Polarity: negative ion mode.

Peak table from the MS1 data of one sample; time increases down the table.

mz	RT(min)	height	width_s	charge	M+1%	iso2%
859.585	16.44	6.2e1	4	-	-	-
901.646	16.44	5.5e1	6	-	-	-
877.604	16.44	5.2e1	7	-	-	-
739.540	16.44	4.5e1	5	-	-	-
656.163	16.44	1.9e1	3	-	-	-
725.527	16.45	5.4e1	4	-	-	-
860.610	16.45	4.8e1	3	-	-	-
843.580	16.45	4.3e1	6	-	-	-
740.340	16.45	4.1e1	4	-	-	-
620.174	16.45	2.6e1	3	1	48	-
588.423	16.45	2.4e1	5	-	-	-
123.903	16.46	5.1e1	27	-	-	-
726.553	16.46	3.2e1	4	-	-	-
277.146	16.46	2.5e1	5	-	-	-
704.483	16.46	1.8e1	4	-	-	-
802.574	16.46	1.8e1	4	-	-	-
125.899	16.46	5.0e1	7	-	-	-
716.503	16.46	3.8e1	4	-	-	-
903.646	16.46	3.3e1	5	-	-	-
872.641	16.46	2.9e1	3	-	-	-
170.832	16.46	2.8e1	8	-	-	-
153.869	16.46	2.4e1	6	-	-	-
321.217	16.46	2.3e1	5	-	-	-
874.355	16.46	2.2e1	3	-	-	-
907.616	16.46	1.8e1	5	-	-	-
667.494	16.47	6.5e1	7	-	-	-
719.492	16.47	5.0e1	5	-	-	-
707.520	16.47	3.5e1	9	-	-	-
588.433	16.48	2.6e1	6	-	-	-
701.501	16.49	5.3e1	4	-	-	-
1067.082	16.49	4.8e1	4	-	-	-
917.656	16.49	3.5e1	4	-	-	-
225.797	16.49	2.9e1	5	-	-	-
135.897	16.49	2.5e1	10	-	-	-
944.200	16.49	2.2e1	4	-	-	-
587.371	16.49	1.7e1	5	-	-	-
1032.089	16.50	6.4e1	10	1	67	-
529.430	16.50	4.5e1	9	-	-	-
846.353	16.50	3.8e1	6	-	-	-
788.541	16.50	3.8e1	11	-	-	-
733.494	16.50	3.4e1	4	-	-	-
774.398	16.50	3.3e1	5	-	-	-
517.460	16.50	2.1e1	4	-	-	-
550.465	16.51	6.4e1	6	1	43	-
717.514	16.51	5.8e1	4	1	50	-
144.923	16.51	3.5e1	18	-	-	-
674.326	16.51	2.4e1	4	-	-	-
881.641	16.51	2.1e1	5	-	-	-
510.349	16.52	4.7e1	7	-	-	-
716.511	16.52	3.2e1	5	-	-	-
844.359	16.52	2.9e1	5	-	-	-
492.105	16.52	2.4e1	3	-	-	-
223.023	16.52	2.3e1	4	-	-	-
527.441	16.52	6.9e1	10	-	-	-
482.339	16.52	4.6e1	7	-	-	-
615.468	16.53	6.5e1	5	-	-	-
1066.074	16.53	5.5e1	8	1	98	-
687.513	16.53	5.2e1	6	-	-	-
728.499	16.53	4.9e1	2	-	-	-
833.598	16.53	4.8e1	7	-	-	-
772.406	16.53	4.4e1	5	-	-	-
628.443	16.53	3.9e1	7	-	-	-
694.496	16.53	3.6e1	4	-	-	-
780.384	16.53	2.9e1	7	-	-	-
249.148	16.53	2.5e1	6	-	-	-
740.562	16.53	2.4e1	8	-	-	-
603.494	16.53	2.2e1	5	-	-	-
1073.049	16.53	2.1e1	4	-	-	-
877.619	16.54	6.6e1	15	1	60	-
695.501	16.54	5.9e1	6	-	-	-
466.343	16.54	4.8e1	8	-	-	-
790.565	16.54	4.8e1	3	-	-	-
709.514	16.54	4.4e1	7	-	-	-
1030.088	16.54	3.8e1	7	-	-	-
201.807	16.54	3.0e1	5	-	-	-
972.462	16.54	2.7e1	3	-	-	-
165.040	16.54	1.7e1	6	-	-	-
795.384	16.55	4.4e1	11	-	-	-
120.996	16.55	3.6e1	5	-	-	-
407.261	16.55	2.0e1	4	-	-	-
581.478	16.56	1.6e1	5	-	-	-
349.236	16.57	5.6e1	9	-	-	-
872.653	16.57	5.6e1	5	-	-	-
761.532	16.57	4.5e1	3	-	-	-
760.537	16.57	3.9e1	2	-	-	-
915.649	16.57	3.7e1	4	-	-	-
1031.083	16.57	3.5e1	5	-	-	-
653.492	16.57	3.2e1	6	-	-	-
918.658	16.57	2.9e1	5	-	-	-
668.502	16.57	4.1e1	10	-	-	-
612.167	16.57	3.9e1	5	-	-	-
559.459	16.57	3.6e1	5	-	-	-
713.179	16.57	2.5e1	10	-	-	-
321.212	16.57	1.9e1	6	-	-	-
702.496	16.58	2.2e1	4	-	-	-
406.272	16.60	4.8e1	4	-	-	-
878.627	16.60	4.5e1	14	-	-	-
737.510	16.60	4.0e1	6	-	-	-
821.602	16.60	3.9e1	5	-	-	-
796.581	16.60	2.0e1	5	-	-	-
810.376	16.61	6.2e1	7	-	-	-
755.524	16.61	4.1e1	3	-	-	-
772.395	16.61	3.7e1	6	-	-	-
673.509	16.61	3.1e1	4	-	-	-
885.630	16.61	2.9e1	4	-	-	-
494.099	16.61	2.7e1	5	-	-	-
449.337	16.61	2.6e1	4	-	-	-
749.494	16.61	2.6e1	4	-	-	-
768.450	16.61	2.2e1	5	-	-	-
705.489	16.62	4.2e1	4	-	-	-
691.503	16.62	3.9e1	8	-	-	-
933.652	16.62	3.2e1	4	-	-	-
409.284	16.62	3.0e1	4	-	-	-
799.563	16.62	2.8e1	6	-	-	-
864.614	16.62	2.4e1	6	-	-	-
293.177	16.62	2.4e1	6	-	-	-
494.106	16.62	2.2e1	8	-	-	-
221.845	16.63	5.3e1	6	-	-	-
833.609	16.63	5.1e1	3	-	-	-
543.442	16.63	4.2e1	4	-	-	-
223.798	16.63	4.1e1	7	-	-	-
117.921	16.63	3.5e1	5	-	-	-
593.461	16.63	3.3e1	4	-	-	-
679.516	16.63	3.0e1	5	-	-	-
689.458	16.63	2.9e1	7	-	-	-
568.442	16.63	2.3e1	4	-	-	-
834.582	16.63	5.1e1	5	-	-	-
628.443	16.63	4.3e1	6	-	-	-
123.903	16.63	4.0e1	22	-	-	-
935.664	16.63	3.7e1	5	-	-	-
1007.721	16.63	3.5e1	4	-	-	-
101.933	16.64	3.1e1	14	-	-	-
517.443	16.64	2.7e1	4	-	-	-
741.504	16.65	6.3e1	6	-	-	-
717.517	16.65	5.1e1	10	-	-	-
729.507	16.65	5.0e1	8	-	-	-
663.508	16.65	3.5e1	4	-	-	-
868.599	16.65	2.8e1	7	-	-	-
918.643	16.65	2.8e1	3	-	-	-
479.332	16.66	6.8e1	9	-	-	-
219.848	16.66	5.1e1	4	-	-	-
875.628	16.66	4.8e1	8	-	-	-
809.390	16.66	4.0e1	4	-	-	-
576.442	16.66	3.1e1	7	-	-	-
200.857	16.66	1.9e1	5	-	-	-
916.647	16.67	4.1e1	5	-	-	-
797.584	16.67	3.0e1	10	1	67	-
1005.695	16.68	6.8e1	7	-	-	-
629.463	16.68	5.4e1	4	-	-	-
117.925	16.68	3.6e1	14	-	-	-
933.641	16.68	2.9e1	4	-	-	-
505.445	16.68	2.8e1	5	-	-	-
1063.765	16.68	2.8e1	4	-	-	-
966.646	16.68	2.7e1	11	-	-	-
144.926	16.68	2.3e1	5	-	-	-
170.830	16.68	2.3e1	6	-	-	-
491.446	16.68	1.7e1	6	-	-	-
903.645	16.68	5.0e1	6	-	-	-
917.650	16.68	5.0e1	11	-	-	-
612.445	16.68	4.9e1	4	-	-	-
951.651	16.68	4.1e1	5	-	-	-
807.579	16.68	3.6e1	7	-	-	-
630.408	16.68	3.5e1	5	-	-	-
937.644	16.68	3.1e1	5	-	-	-
223.806	16.68	2.9e1	3	-	-	-
480.323	16.68	2.5e1	4	-	-	-
802.574	16.69	6.3e1	7	-	-	-
747.500	16.69	3.8e1	7	-	-	-
935.635	16.69	3.8e1	3	-	-	-
816.601	16.69	3.7e1	6	-	-	-
923.621	16.69	3.4e1	6	-	-	-
796.598	16.69	3.3e1	3	-	-	-
661.497	16.69	2.8e1	4	-	-	-
703.482	16.69	2.8e1	3	-	-	-
530.427	16.70	3.7e1	3	-	-	-
769.483	16.70	2.5e1	4	-	-	-
809.360	16.70	1.9e1	4	-	-	-
935.654	16.71	3.5e1	5	-	-	-
519.352	16.71	2.5e1	5	-	-	-
136.989	16.72	3.1e1	3	-	-	-
821.621	16.73	5.0e1	6	-	-	-
136.993	16.73	4.5e1	4	-	-	-
792.569	16.73	3.9e1	4	-	-	-
245.152	16.73	3.5e1	4	-	-	-
551.454	16.73	2.2e1	5	-	-	-
742.499	16.74	3.5e1	4	-	-	-
123.901	16.74	2.5e1	10	-	-	-
805.592	16.74	6.3e1	3	-	-	-
482.340	16.74	5.2e1	4	-	-	-
612.424	16.74	4.5e1	10	-	-	-
406.268	16.74	3.9e1	7	-	-	-
723.485	16.74	3.9e1	6	-	-	-
751.530	16.74	3.3e1	6	-	-	-
796.392	16.74	3.3e1	6	-	-	-
952.641	16.74	2.9e1	4	-	-	-
279.163	16.74	1.7e1	5	-	-	-
887.666	16.75	4.2e1	4	-	-	-
1064.768	16.75	3.0e1	8	-	-	-
808.382	16.75	3.0e1	4	-	-	-
794.382	16.75	2.2e1	4	-	-	-
911.572	16.76	4.9e1	7	-	-	-
902.668	16.76	4.8e1	4	-	-	-
885.660	16.76	4.8e1	14	-	-	-
543.467	16.76	4.4e1	4	-	-	-
776.552	16.76	3.9e1	6	-	-	-
863.618	16.76	3.4e1	4	-	-	-
361.273	16.76	3.2e1	4	-	-	-
339.208	16.76	3.0e1	3	-	-	-
170.834	16.76	2.8e1	5	-	-	-
125.901	16.76	2.2e1	6	-	-	-
542.430	16.77	4.7e1	6	-	-	-
738.529	16.77	4.1e1	8	-	-	-
761.545	16.78	4.3e1	11	-	-	-
904.647	16.78	3.3e1	3	-	-	-
483.333	16.78	2.9e1	10	-	-	-
526.436	16.78	1.9e1	5	-	-	-
919.664	16.79	6.8e1	12	-	-	-
730.496	16.79	2.8e1	4	-	-	-
144.925	16.79	2.5e1	2	-	-	-
816.580	16.79	3.6e1	3	-	-	-
663.511	16.79	3.5e1	5	-	-	-
135.895	16.79	2.9e1	6	-	-	-
687.503	16.80	6.2e1	11	-	-	-
932.659	16.80	3.6e1	12	-	-	-
658.505	16.80	3.4e1	3	-	-	-
718.500	16.80	3.0e1	4	-	-	-
505.452	16.80	2.6e1	4	-	-	-
580.437	16.80	2.2e1	5	-	-	-
728.486	16.81	5.3e1	3	-	-	-
921.655	16.81	4.0e1	8	-	-	-
690.472	16.82	4.4e1	8	-	-	-
793.566	16.82	3.5e1	3	-	-	-
886.656	16.83	4.2e1	7	-	-	-
525.423	16.83	3.9e1	7	-	-	-
642.469	16.84	5.2e1	7	-	-	-
781.591	16.84	5.1e1	6	-	-	-
857.591	16.84	3.3e1	5	-	-	-
772.568	16.84	3.2e1	3	-	-	-
929.655	16.84	2.9e1	4	-	-	-
903.655	16.85	7.0e1	6	-	-	-
741.515	16.85	6.9e1	10	-	-	-
747.515	16.85	5.1e1	7	-	-	-
673.515	16.85	5.0e1	4	-	-	-
947.664	16.85	3.4e1	4	-	-	-
503.449	16.85	2.1e1	5	-	-	-
707.517	16.85	6.8e1	7	-	-	-
902.653	16.85	5.6e1	3	-	-	-
561.467	16.85	5.1e1	7	-	-	-
754.530	16.85	3.0e1	6	-	-	-
637.512	16.85	2.9e1	5	-	-	-
953.644	16.85	2.5e1	3	-	-	-
1063.778	16.86	6.8e1	10	-	-	-
653.514	16.86	6.5e1	5	-	-	-
731.515	16.86	6.1e1	3	-	-	-
569.437	16.86	5.0e1	4	-	-	-
863.618	16.86	4.8e1	8	-	-	-
827.578	16.86	4.6e1	9	-	-	-
880.627	16.86	3.8e1	8	-	-	-
677.512	16.86	3.4e1	4	-	-	-
519.478	16.86	3.2e1	6	-	-	-
501.424	16.86	2.3e1	4	-	-	-
321.215	16.86	1.8e1	3	-	-	-
917.656	16.87	6.9e1	11	-	-	-
719.524	16.87	6.8e1	10	-	-	-
628.444	16.87	6.5e1	12	-	-	-
816.592	16.87	6.2e1	3	-	-	-
795.596	16.87	5.9e1	5	-	-	-
737.517	16.87	5.8e1	4	-	-	-
788.548	16.87	5.3e1	16	-	-	-
916.652	16.87	4.4e1	7	-	-	-
891.609	16.87	4.2e1	3	-	-	-
935.635	16.87	3.7e1	7	-	-	-
934.656	16.87	3.0e1	7	-	-	-
813.577	16.87	2.7e1	3	-	-	-
297.154	16.87	2.4e1	5	-	-	-
906.627	16.87	2.1e1	7	-	-	-
943.651	16.87	1.9e1	4	-	-	-
565.452	16.88	6.0e1	8	-	-	-
755.527	16.88	5.4e1	7	-	-	-
893.600	16.88	3.3e1	4	-	-	-
169.838	16.88	2.3e1	6	-	-	-
494.101	16.88	2.0e1	3	-	-	-
875.613	16.89	6.3e1	13	-	-	-
614.462	16.89	5.8e1	17	-	-	-
885.648	16.89	5.7e1	7	-	-	-
631.477	16.89	4.6e1	3	-	-	-
724.517	16.89	3.9e1	4	-	-	-
905.667	16.89	3.7e1	2	-	-	-
734.492	16.89	3.4e1	5	-	-	-
858.573	16.89	2.4e1	9	-	-	-
562.466	16.89	2.2e1	5	-	-	-
889.619	16.90	5.4e1	5	-	-	-
776.564	16.90	5.2e1	3	-	-	-
851.598	16.90	2.8e1	7	-	-	-
483.326	16.90	3.8e1	5	-	-	-
117.922	16.90	3.5e1	12	-	-	-
751.544	16.90	3.3e1	5	-	-	-
647.507	16.90	3.0e1	6	-	-	-
293.177	16.90	3.0e1	9	-	-	-
825.586	16.90	2.7e1	5	-	-	-
249.149	16.90	2.6e1	7	-	-	-
857.610	16.90	2.5e1	6	-	-	-
407.262	16.90	2.4e1	6	-	-	-
946.669	16.90	2.4e1	5	-	-	-
729.512	16.91	6.1e1	5	-	-	-
820.588	16.91	4.6e1	6	-	-	-
881.606	16.91	3.4e1	6	-	-	-
525.421	16.91	3.4e1	3	-	-	-
567.460	16.91	3.3e1	6	-	-	-
125.903	16.91	1.9e1	3	-	-	-
673.506	16.92	4.7e1	7	-	-	-
731.492	16.92	4.7e1	6	-	-	-
710.536	16.92	4.2e1	3	-	-	-
891.615	16.92	4.1e1	4	-	-	-
722.512	16.92	4.0e1	4	-	-	-
530.432	16.92	3.3e1	4	-	-	-
756.533	16.92	2.8e1	4	-	-	-
956.651	16.92	2.3e1	5	-	-	-
505.454	16.92	2.2e1	5	-	-	-
349.243	16.93	6.9e1	4	-	-	-
162.842	16.93	4.8e1	4	-	-	-
551.454	16.94	3.7e1	4	-	-	-
713.165	16.94	2.8e1	6	-	-	-
339.201	16.94	2.2e1	5	-	-	-
136.862	16.95	5.9e1	31	-	-	-
788.561	16.95	5.8e1	3	-	-	-
760.530	16.95	3.8e1	4	-	-	-
730.504	16.95	3.0e1	5	-	-	-
728.517	16.95	6.7e1	4	-	-	-
707.502	16.95	6.6e1	3	-	-	-
899.626	16.95	4.6e1	4	-	-	-
597.433	16.95	2.0e1	5	-	-	-
587.398	16.96	2.9e1	5	-	-	-
350.240	16.96	1.8e1	6	-	-	-
737.352	16.98	5.7e1	3	-	-	-
637.478	16.98	3.4e1	4	-	-	-
531.461	16.98	3.2e1	4	-	-	-
756.421	16.98	3.2e1	4	-	-	-
691.521	16.99	5.2e1	3	-	-	-
561.461	16.99	4.0e1	3	-	-	-
614.454	17.00	5.2e1	8	-	-	-
677.500	17.00	2.8e1	4	-	-	-
981.631	17.00	1.9e1	3	-	-	-
798.599	17.01	2.2e1	4	-	-	-
293.183	17.01	2.1e1	2	-	-	-
549.467	17.02	5.7e1	9	-	-	-
651.495	17.02	3.8e1	5	-	-	-
223.803	17.02	2.4e1	5	-	-	-
498.337	17.02	2.2e1	4	-	-	-
889.637	17.03	6.6e1	4	1	49	-
904.654	17.03	5.2e1	5	-	-	-
665.489	17.03	5.0e1	6	-	-	-
931.663	17.03	4.8e1	6	-	-	-
453.329	17.03	4.4e1	9	-	-	-
930.662	17.03	3.5e1	3	-	-	-
920.679	17.03	3.5e1	8	-	-	-
825.596	17.03	2.9e1	4	-	-	-
1005.703	17.03	2.7e1	6	-	-	-
956.658	17.03	2.6e1	3	-	-	-
752.531	17.03	2.6e1	4	-	-	-
771.534	17.04	6.7e1	3	-	-	-
707.525	17.04	6.4e1	3	-	-	-
731.501	17.04	6.1e1	4	-	-	-
586.359	17.04	6.0e1	4	-	-	-
737.527	17.04	6.0e1	5	-	-	-
899.622	17.04	5.8e1	10	1	88	-
931.648	17.04	5.2e1	6	-	-	-
797.592	17.04	4.7e1	12	-	-	-
740.527	17.04	4.1e1	4	-	-	-
631.441	17.04	3.8e1	3	-	-	-
879.630	17.04	3.5e1	6	-	-	-
858.592	17.04	3.0e1	3	-	-	-
907.633	17.04	3.0e1	10	-	-	-
851.619	17.04	2.5e1	4	-	-	-
917.652	17.05	6.8e1	7	1	80	-
821.578	17.05	5.0e1	6	-	-	-
749.517	17.05	3.8e1	4	-	-	-
794.384	17.05	2.8e1	5	-	-	-
735.507	17.06	6.1e1	4	-	-	-
807.571	17.06	4.4e1	6	-	-	-
101.931	17.06	3.9e1	15	-	-	-
971.551	17.06	3.6e1	5	-	-	-
893.620	17.06	3.5e1	8	-	-	-
868.610	17.06	2.4e1	5	-	-	-
201.805	17.06	2.2e1	4	-	-	-
687.490	17.06	6.4e1	7	-	-	-
696.530	17.06	5.7e1	5	-	-	-
879.605	17.06	4.9e1	3	-	-	-
760.558	17.06	4.8e1	8	-	-	-
659.469	17.06	4.6e1	8	-	-	-
921.657	17.06	4.2e1	4	-	-	-
675.500	17.06	3.4e1	6	-	-	-
583.467	17.06	3.1e1	4	-	-	-
824.388	17.06	3.0e1	5	-	-	-
515.435	17.06	2.7e1	4	-	-	-
657.508	17.07	6.8e1	5	-	-	-
876.606	17.07	4.7e1	4	-	-	-
822.381	17.07	4.0e1	5	-	-	-
164.835	17.07	3.4e1	7	-	-	-
631.543	17.07	2.6e1	7	-	-	-
